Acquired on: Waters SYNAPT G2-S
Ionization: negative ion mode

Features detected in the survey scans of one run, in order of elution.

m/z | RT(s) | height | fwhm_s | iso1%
297.900 | 213 | 2.0e2 | 17 | -
560.792 | 213 | 1.8e2 | 8 | -
172.941 | 213 | 1.7e2 | 9 | -
416.894 | 214 | 2.8e2 | 15 | -
89.024 | 214 | 2.6e2 | 23 | -
237.871 | 215 | 3.8e2 | 29 | -
218.982 | 215 | 3.5e2 | 31 | -
214.913 | 215 | 3.4e2 | 10 | -
670.807 | 215 | 3.4e2 | 17 | -
634.797 | 215 | 3.1e2 | 35 | -
210.950 | 215 | 2.2e2 | 22 | -
594.849 | 215 | 1.9e2 | 5 | -
240.929 | 216 | 5.3e2 | 56 | -
195.915 | 216 | 3.9e2 | 15 | -
754.798 | 216 | 2.6e2 | 6 | -
188.039 | 216 | 2.5e2 | 6 | -
650.770 | 216 | 2.5e2 | 8 | -
582.841 | 216 | 2.3e2 | 4 | -
354.924 | 216 | 2.0e2 | 5 | -
291.885 | 216 | 2.0e2 | 12 | -
572.850 | 216 | 1.8e2 | 8 | -
650.861 | 217 | 3.6e2 | 7 | -
248.902 | 217 | 3.5e2 | 6 | -
390.893 | 217 | 3.2e2 | 10 | -
465.847 | 217 | 2.9e2 | 12 | -
557.788 | 217 | 2.6e2 | 20 | -
290.945 | 217 | 2.6e2 | 8 | -
656.780 | 217 | 2.3e2 | 9 | -
838.761 | 217 | 2.2e2 | 16 | -
558.884 | 217 | 1.9e2 | 9 | -
344.934 | 217 | 1.8e2 | 8 | -
602.825 | 218 | 5.6e2 | 13 | -
284.932 | 218 | 4.0e2 | 18 | -
317.879 | 218 | 3.2e2 | 25 | -
644.848 | 218 | 3.0e2 | 37 | -
482.852 | 218 | 2.8e2 | 13 | -
332.879 | 218 | 2.5e2 | 14 | -
399.831 | 218 | 2.1e2 | 7 | -
250.965 | 218 | 2.1e2 | 8 | -
754.770 | 219 | 2.9e2 | 8 | -
702.789 | 219 | 2.4e2 | 27 | -
670.849 | 219 | 2.1e2 | 15 | -
508.841 | 219 | 1.9e2 | 11 | -
281.854 | 219 | 1.6e2 | 11 | -
376.904 | 220 | 4.8e2 | 22 | -
494.909 | 220 | 3.5e2 | 22 | -
536.877 | 220 | 2.8e2 | 13 | -
396.889 | 220 | 2.4e2 | 9 | -
254.921 | 222 | 4.6e2 | 7 | -
566.813 | 222 | 4.2e2 | 26 | -
542.815 | 222 | 2.5e2 | 10 | -
276.948 | 222 | 2.0e2 | 10 | -
524.847 | 222 | 1.9e2 | 8 | -
410.859 | 222 | 1.7e2 | 22 | -
646.855 | 222 | 1.7e2 | 9 | -
576.825 | 222 | 1.6e2 | 13 | -
502.894 | 223 | 3.4e2 | 20 | -
196.921 | 223 | 2.9e2 | 23 | -
722.818 | 223 | 2.4e2 | 9 | -
562.895 | 223 | 2.4e2 | 41 | -
148.956 | 223 | 2.2e2 | 21 | -
468.852 | 223 | 1.8e2 | 19 | -
175.960 | 224 | 5.1e2 | 8 | -
420.905 | 224 | 4.9e2 | 9 | -
526.866 | 224 | 2.7e2 | 27 | -
519.869 | 224 | 2.7e2 | 30 | -
616.819 | 224 | 2.4e2 | 7 | -
657.886 | 224 | 2.1e2 | 7 | -
132.928 | 224 | 2.0e2 | 22 | -
234.872 | 225 | 3.5e2 | 13 | -
417.845 | 225 | 3.0e2 | 26 | -
181.976 | 225 | 2.1e2 | 9 | -
580.854 | 225 | 1.9e2 | 8 | -
738.793 | 226 | 3.5e2 | 20 | -
664.833 | 226 | 2.5e2 | 25 | -
754.798 | 226 | 2.2e2 | 16 | -
796.830 | 226 | 2.0e2 | 24 | -
390.877 | 226 | 1.9e2 | 8 | -
206.897 | 226 | 1.8e2 | 14 | -
534.874 | 227 | 5.7e2 | 27 | -
724.865 | 227 | 3.5e2 | 5 | -
498.821 | 227 | 3.2e2 | 15 | -
536.840 | 227 | 1.8e2 | 15 | -
428.898 | 228 | 5.3e2 | 38 | -
340.870 | 228 | 4.7e2 | 8 | -
678.788 | 228 | 2.9e2 | 7 | -
254.927 | 228 | 2.9e2 | 10 | -
718.750 | 228 | 2.4e2 | 10 | -
320.885 | 228 | 2.2e2 | 18 | -
750.788 | 228 | 2.0e2 | 20 | -
702.779 | 228 | 1.8e2 | 9 | -
286.970 | 228 | 1.8e2 | 6 | -
701.781 | 228 | 1.7e2 | 7 | -
349.854 | 228 | 1.6e2 | 9 | -
665.765 | 228 | 1.6e2 | 7 | -
644.851 | 228 | 1.6e2 | 15 | -
421.812 | 229 | 3.0e2 | 20 | -
458.879 | 229 | 2.9e2 | 15 | -
398.901 | 230 | 5.1e2 | 37 | -
498.828 | 230 | 3.3e2 | 23 | -
318.952 | 230 | 3.1e2 | 18 | -
429.831 | 230 | 2.1e2 | 11 | -
548.837 | 230 | 2.1e2 | 21 | -
602.864 | 231 | 3.5e2 | 37 | -
440.892 | 231 | 3.1e2 | 11 | -
436.876 | 231 | 3.0e2 | 13 | -
792.855 | 231 | 2.7e2 | 11 | -
245.877 | 231 | 2.5e2 | 14 | -
164.896 | 231 | 2.5e2 | 50 | -
786.834 | 231 | 2.1e2 | 10 | -
664.797 | 231 | 2.1e2 | 5 | -
434.904 | 231 | 2.0e2 | 11 | -
565.806 | 231 | 1.8e2 | 6 | -
316.886 | 231 | 1.6e2 | 7 | -
392.884 | 233 | 4.9e2 | 35 | -
624.843 | 233 | 3.4e2 | 15 | -
258.916 | 233 | 2.9e2 | 11 | -
286.843 | 233 | 2.3e2 | 12 | -
447.907 | 233 | 2.1e2 | 8 | -
784.796 | 233 | 1.9e2 | 10 | -
249.964 | 234 | 4.2e2 | 8 | -
360.973 | 234 | 2.6e2 | 27 | -
254.906 | 234 | 2.4e2 | 26 | -
225.869 | 234 | 2.4e2 | 7 | -
342.871 | 234 | 2.2e2 | 20 | -
323.854 | 234 | 2.0e2 | 18 | -
170.944 | 235 | 4.4e2 | 28 | -
608.846 | 235 | 2.4e2 | 8 | -
380.922 | 235 | 1.8e2 | 5 | -
660.859 | 236 | 4.5e2 | 65 | -
596.810 | 236 | 2.8e2 | 25 | -
284.268 | 236 | 2.7e2 | 11 | -
688.785 | 236 | 2.4e2 | 18 | -
150.938 | 236 | 2.4e2 | 82 | -
752.799 | 236 | 1.7e2 | 9 | -
490.896 | 236 | 1.7e2 | 19 | -
468.853 | 236 | 1.7e2 | 6 | -
508.875 | 237 | 5.4e2 | 21 | -
686.812 | 237 | 3.6e2 | 18 | -
329.873 | 237 | 3.2e2 | 17 | -
476.845 | 237 | 2.0e2 | 13 | -
660.819 | 237 | 1.9e2 | 13 | -
328.904 | 237 | 1.9e2 | 16 | -
864.817 | 237 | 1.9e2 | 9 | -
589.899 | 238 | 3.7e2 | 23 | -
466.892 | 238 | 3.6e2 | 10 | -
211.908 | 238 | 3.5e2 | 40 | -
246.920 | 238 | 3.4e2 | 58 | -
324.863 | 238 | 3.1e2 | 15 | -
858.802 | 238 | 2.8e2 | 46 | -
311.932 | 238 | 2.5e2 | 11 | -
828.801 | 238 | 2.4e2 | 8 | -
232.913 | 238 | 2.2e2 | 11 | -
598.850 | 238 | 2.1e2 | 19 | -
536.839 | 238 | 2.0e2 | 15 | -
630.885 | 238 | 1.9e2 | 14 | -
572.846 | 238 | 1.8e2 | 16 | -
602.827 | 239 | 3.9e2 | 18 | -
534.869 | 239 | 3.9e2 | 11 | -
262.853 | 239 | 2.6e2 | 5 | -
860.841 | 239 | 2.3e2 | 11 | -
670.848 | 239 | 2.2e2 | 19 | -
322.858 | 239 | 2.0e2 | 6 | -
306.918 | 240 | 9.5e2 | 297 | -
280.966 | 240 | 2.6e2 | 9 | -
604.870 | 240 | 2.2e2 | 14 | -
556.855 | 240 | 2.1e2 | 9 | -
489.798 | 241 | 3.1e2 | 34 | -
497.817 | 241 | 3.1e2 | 14 | -
161.895 | 241 | 2.4e2 | 10 | -
344.874 | 241 | 2.1e2 | 42 | -
332.879 | 241 | 2.0e2 | 11 | -
297.900 | 241 | 1.9e2 | 18 | -
459.827 | 241 | 1.7e2 | 12 | -
680.802 | 241 | 1.6e2 | 9 | -
330.915 | 242 | 5.9e2 | 23 | -
145.931 | 242 | 2.5e2 | 39 | -
806.789 | 242 | 2.1e2 | 14 | -
624.843 | 242 | 1.9e2 | 27 | -
508.841 | 242 | 1.8e2 | 15 | -
732.780 | 242 | 1.8e2 | 11 | -
358.935 | 244 | 3.9e2 | 5 | -
379.921 | 244 | 3.8e2 | 31 | -
86.977 | 244 | 3.2e2 | 26 | -
444.890 | 244 | 3.0e2 | 27 | -
254.926 | 244 | 2.8e2 | 18 | -
512.878 | 244 | 2.3e2 | 18 | -
612.810 | 244 | 2.0e2 | 18 | -
718.754 | 244 | 2.0e2 | 14 | -
322.892 | 244 | 1.9e2 | 11 | -
344.935 | 244 | 1.9e2 | 23 | -
379.854 | 244 | 1.7e2 | 11 | -
602.858 | 245 | 3.1e2 | 9 | -
234.872 | 245 | 2.5e2 | 18 | -
416.895 | 245 | 2.4e2 | 25 | -
558.791 | 245 | 2.3e2 | 19 | -
320.886 | 245 | 1.8e2 | 8 | -
558.886 | 245 | 1.8e2 | 10 | -
514.854 | 246 | 2.5e2 | 13 | -
452.881 | 246 | 2.0e2 | 17 | -
230.955 | 246 | 2.0e2 | 21 | -
748.783 | 247 | 2.8e2 | 18 | -
292.891 | 247 | 2.2e2 | 41 | -
400.866 | 247 | 1.6e2 | 16 | -
654.843 | 248 | 7.6e2 | 42 | -
468.895 | 248 | 3.1e2 | 42 | -
543.825 | 248 | 2.1e2 | 19 | -
565.808 | 248 | 1.9e2 | 20 | -
410.857 | 248 | 1.7e2 | 13 | -
738.797 | 249 | 3.0e2 | 30 | -
323.219 | 249 | 2.9e2 | 13 | -
822.789 | 249 | 2.3e2 | 14 | -
390.888 | 249 | 2.2e2 | 16 | -
440.887 | 250 | 5.9e2 | 17 | -
150.938 | 250 | 3.2e2 | 6 | -
250.965 | 250 | 3.0e2 | 8 | -
790.816 | 250 | 3.0e2 | 33 | -
136.935 | 250 | 2.4e2 | 12 | -
583.878 | 250 | 1.9e2 | 12 | -
351.253 | 250 | 1.9e2 | 7 | -
694.762 | 250 | 1.8e2 | 11 | -
407.849 | 251 | 4.2e2 | 40 | -
664.832 | 251 | 2.9e2 | 13 | -
786.744 | 251 | 2.0e2 | 8 | -
252.938 | 251 | 1.9e2 | 18 | -
550.840 | 252 | 4.1e2 | 56 | -
244.916 | 252 | 2.2e2 | 11 | -
480.847 | 252 | 2.2e2 | 22 | -
317.950 | 253 | 6.8e2 | 32 | -
528.824 | 253 | 4.1e2 | 7 | -
502.889 | 253 | 3.4e2 | 11 | -
148.956 | 253 | 1.9e2 | 8 | -
206.898 | 253 | 1.7e2 | 9 | -
796.835 | 253 | 1.6e2 | 11 | -
330.838 | 253 | 1.6e2 | 12 | -
332.921 | 253 | 1.6e2 | 7 | -
290.948 | 255 | 6.0e2 | 21 | -
178.051 | 255 | 4.7e2 | 13 | -
578.867 | 255 | 3.4e2 | 50 | -
290.886 | 255 | 3.1e2 | 33 | -
254.929 | 255 | 3.1e2 | 8 | -
196.921 | 255 | 2.4e2 | 33 | -
786.835 | 255 | 2.4e2 | 8 | -
160.977 | 255 | 2.0e2 | 9 | -
186.874 | 255 | 1.6e2 | 14 | -
534.837 | 256 | 5.6e2 | 12 | -
397.859 | 256 | 5.1e2 | 19 | -
352.918 | 256 | 3.9e2 | 17 | -
176.929 | 256 | 3.6e2 | 50 | -
692.828 | 256 | 2.6e2 | 29 | -
210.905 | 256 | 2.5e2 | 42 | -
612.811 | 256 | 2.4e2 | 7 | -
587.856 | 256 | 2.2e2 | 29 | -
515.896 | 256 | 2.0e2 | 14 | -
181.976 | 256 | 1.8e2 | 9 | -
594.851 | 256 | 1.6e2 | 7 | -
222.080 | 257 | 8.4e2 | 6 | -
466.887 | 257 | 5.4e2 | 72 | -
341.865 | 257 | 2.7e2 | 36 | -
792.858 | 257 | 2.6e2 | 17 | -
210.949 | 257 | 2.2e2 | 4 | -
557.790 | 257 | 2.2e2 | 28 | -
244.880 | 257 | 2.0e2 | 16 | -
369.863 | 257 | 1.9e2 | 7 | -
158.893 | 257 | 1.7e2 | 8 | -
594.844 | 257 | 1.7e2 | 15 | -
190.930 | 258 | 3.9e2 | 11 | -
258.917 | 258 | 3.9e2 | 18 | -
476.838 | 258 | 3.1e2 | 31 | -
497.817 | 258 | 2.8e2 | 28 | -
680.794 | 258 | 2.4e2 | 28 | -
816.766 | 258 | 2.4e2 | 13 | -
616.828 | 258 | 2.4e2 | 10 | -
329.871 | 258 | 2.2e2 | 9 | -
566.817 | 258 | 1.8e2 | 11 | -
718.851 | 259 | 3.8e2 | 57 | -
326.903 | 259 | 3.6e2 | 27 | -
243.947 | 259 | 3.2e2 | 52 | -
376.881 | 259 | 3.0e2 | 21 | -
408.854 | 259 | 2.0e2 | 11 | -
379.854 | 259 | 1.7e2 | 14 | -
528.857 | 260 | 4.7e2 | 18 | -
602.861 | 260 | 3.8e2 | 48 | -
498.823 | 260 | 3.3e2 | 25 | -
308.890 | 260 | 3.1e2 | 23 | -
626.872 | 260 | 2.8e2 | 16 | -
570.888 | 260 | 2.6e2 | 23 | -
465.845 | 260 | 2.5e2 | 7 | -
492.809 | 260 | 1.7e2 | 7 | -
596.806 | 260 | 1.6e2 | 5 | -
294.101 | 261 | 7.9e2 | 5 | -
314.907 | 261 | 6.2e2 | 24 | -
496.885 | 261 | 3.5e2 | 58 | -
796.833 | 261 | 2.6e2 | 24 | -
214.913 | 261 | 2.5e2 | 38 | -
686.780 | 261 | 2.5e2 | 7 | -
392.849 | 261 | 2.1e2 | 13 | -
300.901 | 262 | 4.2e2 | 17 | -
222.961 | 262 | 3.3e2 | 158 | -
234.872 | 262 | 3.0e2 | 16 | -
239.870 | 262 | 2.1e2 | 24 | -
344.875 | 262 | 2.1e2 | 26 | -
458.880 | 262 | 2.0e2 | 7 | -
502.902 | 263 | 5.4e2 | 44 | -
428.900 | 263 | 5.0e2 | 68 | -
86.976 | 263 | 3.8e2 | 17 | -
754.802 | 263 | 2.9e2 | 31 | -
716.810 | 263 | 2.6e2 | 19 | -
194.939 | 263 | 2.3e2 | 8 | -
320.924 | 263 | 2.3e2 | 22 | -
161.895 | 263 | 2.3e2 | 17 | -
670.847 | 263 | 2.1e2 | 13 | -
158.894 | 263 | 2.0e2 | 6 | -
274.884 | 264 | 4.7e2 | 43 | -
728.846 | 264 | 4.6e2 | 31 | -
300.906 | 264 | 4.0e2 | 8 | -
238.870 | 264 | 3.1e2 | 63 | -
646.853 | 264 | 2.8e2 | 33 | -
484.878 | 264 | 2.6e2 | 8 | -
519.871 | 264 | 2.6e2 | 50 | -
324.863 | 264 | 2.2e2 | 10 | -
322.855 | 264 | 2.0e2 | 7 | -
664.798 | 264 | 1.9e2 | 8 | -
382.894 | 266 | 9.3e2 | 21 | -
420.906 | 266 | 3.8e2 | 12 | -
576.862 | 266 | 3.4e2 | 20 | -
134.866 | 266 | 1.7e2 | 20 | -
426.922 | 267 | 5.3e2 | 10 | -
618.821 | 267 | 4.0e2 | 13 | -
498.828 | 267 | 3.4e2 | 7 | -
521.912 | 267 | 3.3e2 | 18 | -
702.783 | 267 | 3.0e2 | 26 | -
611.806 | 267 | 2.1e2 | 10 | -
602.831 | 268 | 5.4e2 | 14 | -
442.893 | 268 | 5.1e2 | 8 | -
507.808 | 268 | 3.2e2 | 22 | -
318.951 | 268 | 2.9e2 | 24 | -
351.252 | 268 | 2.7e2 | 20 | -
166.924 | 268 | 2.4e2 | 18 | -
786.840 | 268 | 2.2e2 | 17 | -
748.785 | 268 | 2.1e2 | 14 | -
490.899 | 268 | 1.8e2 | 13 | -
206.899 | 268 | 1.7e2 | 5 | -
565.801 | 268 | 1.7e2 | 11 | -
416.894 | 269 | 3.7e2 | 8 | -
536.881 | 269 | 3.5e2 | 19 | -
365.887 | 269 | 3.3e2 | 20 | -
451.883 | 269 | 2.9e2 | 9 | -
324.897 | 269 | 2.9e2 | 13 | -
616.816 | 269 | 2.5e2 | 23 | -
858.802 | 269 | 2.2e2 | 20 | -
490.801 | 269 | 2.0e2 | 15 | -
806.779 | 270 | 3.8e2 | 14 | -
670.812 | 270 | 3.4e2 | 9 | -
556.879 | 270 | 2.2e2 | 10 | -
290.892 | 270 | 2.1e2 | 19 | -
462.873 | 270 | 1.9e2 | 15 | -
132.928 | 270 | 1.7e2 | 10 | -
240.930 | 271 | 4.8e2 | 23 | -
276.948 | 271 | 2.7e2 | 81 | -
489.805 | 271 | 2.6e2 | 25 | -
181.976 | 271 | 2.5e2 | 14 | -
440.852 | 271 | 2.1e2 | 18 | -
360.971 | 271 | 2.1e2 | 33 | -
447.906 | 271 | 2.0e2 | 15 | -
465.844 | 271 | 1.8e2 | 8 | -
184.951 | 271 | 1.7e2 | 8 | -
686.813 | 272 | 3.5e2 | 34 | -
670.822 | 272 | 3.1e2 | 4 | -
400.866 | 272 | 2.5e2 | 26 | -
216.945 | 272 | 2.4e2 | 45 | -
558.789 | 272 | 2.3e2 | 6 | -
587.855 | 272 | 2.1e2 | 22 | -
410.859 | 273 | 3.1e2 | 9 | -
262.852 | 273 | 3.1e2 | 14 | -
311.935 | 273 | 2.8e2 | 6 | -
610.810 | 273 | 2.6e2 | 12 | -
134.007 | 275 | 4.1e2 | 8 | -
498.825 | 275 | 3.2e2 | 41 | -
342.871 | 275 | 3.1e2 | 21 | -
308.890 | 275 | 2.9e2 | 12 | -
558.886 | 275 | 2.0e2 | 29 | -
160.923 | 277 | 4.0e2 | 27 | -
566.811 | 277 | 3.3e2 | 45 | -
358.938 | 277 | 3.1e2 | 7 | -
436.877 | 277 | 2.9e2 | 10 | -
716.805 | 277 | 2.9e2 | 8 | -
322.865 | 277 | 2.2e2 | 12 | -
242.872 | 277 | 2.2e2 | 37 | -
508.841 | 277 | 2.0e2 | 22 | -
546.831 | 277 | 1.7e2 | 14 | -
354.896 | 277 | 1.6e2 | 12 | -
508.870 | 278 | 4.0e2 | 7 | -
570.882 | 278 | 2.7e2 | 13 | -
244.889 | 278 | 2.3e2 | 10 | -
678.787 | 278 | 2.2e2 | 11 | -
476.841 | 278 | 1.8e2 | 7 | -
640.833 | 278 | 1.6e2 | 5 | -
444.865 | 279 | 7.2e2 | 42 | -
246.920 | 279 | 2.6e2 | 26 | -
